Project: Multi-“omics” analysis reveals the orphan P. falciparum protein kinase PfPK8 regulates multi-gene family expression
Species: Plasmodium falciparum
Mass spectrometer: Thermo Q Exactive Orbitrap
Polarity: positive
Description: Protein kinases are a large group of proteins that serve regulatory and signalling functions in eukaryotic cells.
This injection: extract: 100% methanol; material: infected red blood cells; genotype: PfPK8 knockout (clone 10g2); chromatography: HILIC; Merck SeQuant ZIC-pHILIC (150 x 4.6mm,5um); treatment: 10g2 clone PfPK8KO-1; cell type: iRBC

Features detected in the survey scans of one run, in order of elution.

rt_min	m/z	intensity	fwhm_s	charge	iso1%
6.76	878.811	3.4e5	38	-	-
6.76	200.201	2.9e5	60	-	-
6.76	90.633	2.5e5	11	-	-
6.76	834.752	2.2e5	6	-	-
6.76	87.847	2.0e5	5	-	-
6.76	858.755	1.9e5	26	-	-
6.76	115.075	1.9e5	8	-	-
6.78	90.409	3.7e5	12	-	-
6.78	1131.308	2.0e5	7	-	-
6.78	441.254	1.7e5	5	-	-
6.78	315.284	1.6e5	3	-	-
6.78	890.812	1.6e5	7	-	-
6.81	188.128	2.1e5	26	-	-
6.83	340.260	1.8e5	8	-	-
6.83	807.570	1.7e5	8	-	-
6.83	840.705	1.6e5	6	-	-
6.85	87.400	5.9e5	11	-	-
6.86	760.765	2.9e5	9	-	-
6.86	265.180	1.6e5	22	-	-
6.86	787.543	1.4e5	29	-	-
6.88	87.621	7.1e5	5	-	-
6.88	204.123	2.4e5	6	-	-
6.88	1203.332	2.3e5	30	-	-
6.89	284.222	2.1e5	17	-	-
6.89	300.277	1.9e5	6	-	-
6.89	722.559	1.9e5	17	-	-
6.91	90.633	2.7e5	5	-	-
6.91	87.176	1.8e5	9	-	-
6.91	239.149	1.7e5	14	-	-
6.92	130.966	4.2e5	5	-	-
6.92	239.128	1.3e5	10	-	-
6.96	823.756	2.1e5	6	-	-
6.96	315.284	1.7e5	9	-	-
6.99	924.799	4.1e5	55	1	62
6.99	1202.334	1.8e5	18	-	-
6.99	739.509	1.6e5	11	-	-
7.00	274.274	1.2e6	21	-	-
7.00	844.737	5.2e5	59	-	-
7.00	357.283	3.5e5	66	-	-
7.00	860.770	2.4e5	17	-	-
